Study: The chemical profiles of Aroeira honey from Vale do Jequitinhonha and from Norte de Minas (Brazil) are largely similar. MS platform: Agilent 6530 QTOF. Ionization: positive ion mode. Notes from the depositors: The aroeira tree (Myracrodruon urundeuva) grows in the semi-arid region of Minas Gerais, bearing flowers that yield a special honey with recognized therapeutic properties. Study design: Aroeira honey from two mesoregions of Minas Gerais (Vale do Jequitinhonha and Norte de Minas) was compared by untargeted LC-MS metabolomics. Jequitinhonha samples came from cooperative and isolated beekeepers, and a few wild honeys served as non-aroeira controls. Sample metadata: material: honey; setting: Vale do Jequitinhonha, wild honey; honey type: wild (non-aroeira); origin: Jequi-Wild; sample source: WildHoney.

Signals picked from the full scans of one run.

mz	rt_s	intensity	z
151.112	489	1.2e3	-
320.186	489	1.7e3	-
529.204	489	1.7e3	-
394.115	489	1.4e3	1
509.176	490	1.4e3	-
174.992	490	1.2e3	-
201.123	490	1.1e3	-
350.123	490	1.8e3	-
144.101	490	1.1e3	-
109.069	490	1.0e3	-
347.083	490	9.6e2	-
289.087	491	1.3e3	-
134.943	491	1.1e3	-
380.133	491	2.5e3	-
111.043	491	1.3e3	-
109.944	492	2.5e3	-
122.965	492	1.6e3	-
235.169	492	1.4e3	-
317.113	492	1.2e3	-
329.172	493	4.0e3	1
393.298	493	3.6e3	1
315.158	493	3.6e3	1
579.292	493	2.5e3	1
279.160	493	2.4e3	-
322.202	493	1.9e3	-
261.044	493	1.7e3	-
313.179	493	1.3e3	-
363.113	493	1.3e3	-
219.047	493	1.1e3	-
277.179	493	9.9e2	-
109.101	493	1.6e3	-
217.107	493	1.3e3	-
125.097	493	1.2e3	-
255.268	493	1.2e3	-
119.087	493	1.1e3	-
419.316	493	9.9e2	-
173.071	494	2.0e3	-
121.100	494	1.5e3	-
298.239	494	1.2e3	-
379.281	494	1.0e3	-
347.125	494	1.0e3	-
161.095	494	9.9e2	-
273.185	494	2.3e3	-
167.108	494	1.5e3	-
139.112	494	1.3e3	-
194.118	494	1.0e3	-
140.956	494	1.0e3	-
389.178	495	3.1e3	-
376.104	495	1.3e3	-
123.116	495	1.2e3	-
276.125	495	1.0e3	-
225.111	495	1.5e3	-
324.109	495	1.1e3	-
259.078	495	1.1e3	-
165.067	496	3.1e3	-
162.056	496	3.0e3	-
128.952	496	2.7e3	-
259.082	496	1.1e3	-
275.239	496	1.1e3	-
400.102	496	2.0e3	-
331.130	496	1.6e3	-
325.272	496	1.5e3	-
198.093	496	1.4e3	-
321.145	496	1.3e3	-
410.148	496	1.1e3	-
402.117	496	1.0e3	-
389.133	497	3.0e3	-
382.145	497	1.2e3	-
332.114	497	1.2e3	-
252.088	497	1.0e3	-
244.097	497	1.0e3	-
236.129	497	4.0e3	1
229.098	497	3.0e3	1
188.071	497	2.4e3	-
123.044	497	1.3e3	-
276.122	497	1.2e3	-
392.290	497	1.1e3	-
207.032	497	1.1e3	-
180.066	498	2.9e3	-
379.122	498	2.4e3	-
227.129	498	1.3e3	-
299.102	498	1.3e3	-
144.100	498	9.6e2	-
206.082	498	2.8e3	-
351.145	498	1.2e3	-
365.108	499	1.3e3	-
218.118	499	9.7e2	-
329.115	499	1.7e3	-
219.049	499	1.1e3	-
307.167	500	1.3e3	-
331.134	500	1.3e3	-
334.105	500	1.2e3	-
392.287	500	1.1e3	-
223.063	500	9.5e2	-
455.117	500	2.0e3	1
137.964	500	1.5e3	-
371.316	500	1.3e3	-
149.061	501	1.6e3	-
323.160	501	1.5e3	-
216.980	501	1.1e3	-
153.137	501	1.4e3	-
113.060	501	1.3e3	-
122.969	501	1.2e3	-
429.245	501	9.7e2	-
141.004	501	9.5e2	-
272.185	502	9.5e2	-
210.112	502	2.3e3	-
123.100	502	1.8e3	-
140.957	502	1.2e3	-
303.148	502	1.0e3	-
181.123	502	9.6e2	-
125.061	503	1.2e3	-
349.098	503	1.0e3	-
463.172	504	2.6e3	1
275.116	504	1.4e3	-
216.123	504	1.2e3	-
204.060	504	9.8e2	-
391.285	504	3.4e3	-
449.192	504	1.7e3	-
303.138	505	1.5e3	-
153.138	505	1.3e3	-
283.176	505	2.0e3	-
134.893	505	1.3e3	-
441.803	505	1.1e3	-
347.085	505	1.0e3	-
301.187	505	9.8e2	-
321.124	506	2.4e3	-
311.137	506	1.6e3	-
317.115	506	1.9e3	-
331.137	506	1.1e3	-
306.161	507	3.3e3	-
227.126	507	2.2e3	-
172.077	507	9.5e2	-
207.032	507	1.8e3	-
357.110	507	1.5e3	-
202.088	508	1.3e3	-
152.984	508	1.2e3	-
240.943	508	3.1e3	-
127.039	508	1.9e3	-
150.091	509	1.4e3	-
129.102	509	1.3e3	-
112.958	509	1.1e3	-
227.175	509	1.0e3	-
109.065	509	9.8e2	-
245.100	509	1.4e3	-
219.048	509	1.2e3	-
307.178	510	3.6e3	-
116.932	510	1.7e3	-
149.058	510	1.6e3	-
351.100	510	1.5e3	-
170.996	510	1.4e3	-
463.170	510	2.8e3	1
229.097	510	2.7e3	-
439.150	510	1.3e3	-
287.111	510	1.2e3	-
216.981	510	1.1e3	-
382.149	510	1.1e3	-
144.980	510	1.0e3	-
313.119	511	1.8e3	1
342.155	511	1.3e3	-
309.121	511	1.1e3	-
134.942	511	1.1e3	-
136.112	511	9.7e2	-
348.106	511	3.2e3	-
308.113	511	3.2e3	-
326.124	511	2.6e3	-
349.103	512	1.6e3	-
322.202	512	1.2e3	-
244.167	513	3.0e3	-
265.024	513	2.3e3	-
320.186	513	2.0e3	-
206.046	513	1.3e3	-
123.098	513	1.2e3	-
335.169	513	1.0e3	-
231.076	513	9.9e2	-
324.145	514	1.9e3	-
176.104	514	1.0e3	-
160.040	514	2.3e3	-
120.044	514	1.1e3	-
125.059	514	1.0e3	-
357.116	515	1.2e3	-
159.092	515	4.0e3	-
345.145	515	2.7e3	-
111.045	515	1.5e3	-
441.298	515	1.2e3	-
137.965	515	1.0e3	-
170.061	516	3.0e3	-
275.050	516	2.4e3	-
143.072	516	2.3e3	-
142.065	516	1.6e3	-
349.095	516	1.0e3	-
205.098	516	1.0e3	-
243.043	516	9.8e2	-
118.066	516	3.9e3	1
120.081	516	3.8e3	-
130.066	516	2.5e3	-
244.943	516	1.8e3	-
117.059	516	1.3e3	-
205.094	516	1.2e3	-
145.081	516	1.1e3	-
166.959	516	1.1e3	-
375.157	516	9.8e2	-
350.124	516	9.7e2	-
465.186	517	3.5e3	1
249.085	517	3.1e3	-
441.803	517	1.1e3	-
249.088	517	2.1e3	-
368.157	517	1.5e3	-
231.078	517	1.2e3	-
297.032	517	1.2e3	-
158.059	518	2.4e3	-
347.125	518	1.7e3	-
429.166	518	1.6e3	1
250.089	518	1.3e3	-
236.148	518	1.0e3	-
138.966	518	9.7e2	-
176.071	518	2.8e3	-
365.133	519	2.9e3	-
331.128	519	1.4e3	-
315.157	519	3.8e3	-
279.162	519	2.2e3	-
579.293	519	2.2e3	1
245.080	519	1.7e3	-
261.044	519	1.6e3	-
105.033	519	1.6e3	-
124.039	519	1.6e3	-
126.968	519	1.3e3	-
217.106	519	1.3e3	-
122.967	519	1.3e3	-
309.203	519	1.2e3	-
151.113	519	1.0e3	-
113.060	519	9.6e2	-
329.173	520	4.0e3	1
109.101	520	1.6e3	-
324.217	520	1.4e3	-
136.113	520	1.2e3	-
384.155	520	1.1e3	-
394.301	520	1.1e3	-
133.065	520	1.1e3	-
441.297	520	1.0e3	-
221.119	520	9.9e2	-
341.268	520	1.5e3	-
255.270	520	1.4e3	-
134.061	520	1.4e3	-
363.110	520	1.2e3	-
145.123	520	1.1e3	-
201.125	520	1.1e3	-
161.097	520	1.1e3	-
255.176	520	1.1e3	-
122.026	520	1.0e3	-
167.034	521	2.1e3	-
279.159	521	2.0e3	-
123.117	521	1.2e3	-
379.282	521	1.1e3	-
233.133	521	1.0e3	-
405.166	522	1.9e3	-
273.182	522	1.8e3	-
353.303	522	1.8e3	-
293.151	522	1.5e3	-
285.219	522	1.0e3	-
129.055	522	9.5e2	-
261.131	522	2.2e3	-
273.186	522	2.0e3	-
179.070	522	1.8e3	-
121.098	522	1.1e3	-
271.207	523	1.3e3	-
429.240	523	1.0e3	-
140.958	523	1.0e3	-
299.163	523	9.7e2	-
320.186	523	2.9e3	1
325.272	524	2.0e3	-
277.180	524	1.1e3	-
250.088	524	9.6e2	-
137.963	524	1.1e3	-
276.148	524	9.6e2	-
365.107	525	1.5e3	-
345.043	525	1.1e3	-
139.075	525	9.9e2	-
216.980	525	9.8e2	-
373.183	525	3.9e3	1
161.060	525	3.4e3	-
344.147	525	1.8e3	-
345.147	525	1.3e3	-
174.992	525	1.1e3	-
229.068	525	1.0e3	-
345.150	526	1.4e3	-
277.130	526	1.3e3	-
265.027	526	1.1e3	-
347.121	526	1.8e3	-
943.991	526	1.7e3	-
186.150	526	1.5e3	-
152.901	526	1.4e3	-
129.102	526	1.4e3	-
375.126	527	1.7e3	-
244.943	527	1.7e3	-
271.205	527	1.1e3	-
155.155	527	3.1e3	-
293.100	527	3.0e3	-
116.071	527	1.2e3	-
109.074	527	1.0e3	-
357.118	528	1.8e3	-
149.057	528	1.8e3	-
331.131	528	1.2e3	-
304.119	528	1.1e3	-
371.316	528	1.1e3	-
317.115	528	1.2e3	-
465.186	529	3.4e3	1
359.130	529	2.0e3	-
112.955	529	1.6e3	-
123.116	529	1.2e3	-
351.101	530	1.5e3	-
243.091	530	1.5e3	-
110.071	530	1.4e3	-
300.180	530	1.3e3	-
121.101	530	1.0e3	-
313.177	530	1.4e3	-
234.149	530	1.2e3	-
347.124	531	1.9e3	-
127.074	531	1.5e3	-
348.112	531	1.4e3	-
371.228	531	9.9e2	-
431.183	532	3.6e3	1
165.054	532	3.4e3	-
277.154	532	3.0e3	-
429.167	532	2.8e3	-
334.107	532	2.1e3	-
134.893	532	1.5e3	-
290.159	532	1.1e3	-
411.162	532	1.1e3	-
133.102	532	1.0e3	-
134.942	532	1.0e3	-
382.146	532	9.9e2	-
188.987	532	9.9e2	-
109.066	532	3.8e3	-
249.008	532	2.1e3	-
347.084	532	1.4e3	-
221.012	532	1.3e3	-
365.108	532	1.3e3	-
211.145	532	1.0e3	-
389.171	532	1.0e3	-
209.115	533	4.0e3	-
357.114	533	2.4e3	1
321.094	533	2.2e3	-
136.076	533	1.5e3	-
265.023	533	1.4e3	-
111.041	533	1.3e3	-
135.080	533	9.7e2	-
271.086	533	1.5e3	-
153.140	533	1.4e3	-
132.082	533	1.1e3	-
227.030	533	1.1e3	-
362.194	534	2.3e3	-
144.996	534	9.6e2	-
132.102	534	1.0e3	-
329.116	534	9.6e2	-
334.105	535	1.7e3	-
144.081	535	1.3e3	-
207.033	535	1.3e3	-
325.116	535	1.1e3	-
196.096	535	1.6e3	-
243.941	535	1.4e3	-
245.099	536	1.0e3	-
376.101	536	3.5e3	-
107.050	536	1.7e3	-
130.196	536	1.1e3	-
293.098	537	1.4e3	-
351.104	537	1.0e3	-
137.964	537	9.7e2	-
327.201	537	2.5e3	-
219.048	537	1.2e3	-
116.930	538	1.3e3	-
119.049	538	1.1e3	-
168.043	538	1.0e3	-
105.043	539	1.7e3	-
141.958	539	1.0e3	-
101.039	540	1.4e3	-
259.117	540	1.2e3	-
257.127	540	1.1e3	-
204.066	540	1.1e3	-
120.045	540	1.0e3	-
135.117	540	1.6e3	-
153.128	540	1.6e3	-
126.949	540	1.2e3	-
107.086	541	1.6e3	-
103.053	541	1.2e3	-
305.155	541	1.2e3	-
180.102	542	1.3e3	-
228.129	542	1.5e3	-
153.132	542	1.3e3	-
321.094	543	2.3e3	-
329.176	543	1.2e3	-
571.233	543	9.6e2	-
245.137	544	2.3e3	-
317.119	544	1.2e3	-
152.982	544	1.1e3	-
363.163	544	2.9e3	1
149.057	544	1.6e3	-
236.163	544	1.6e3	-
167.110	544	9.5e2	-
107.073	545	3.5e3	-
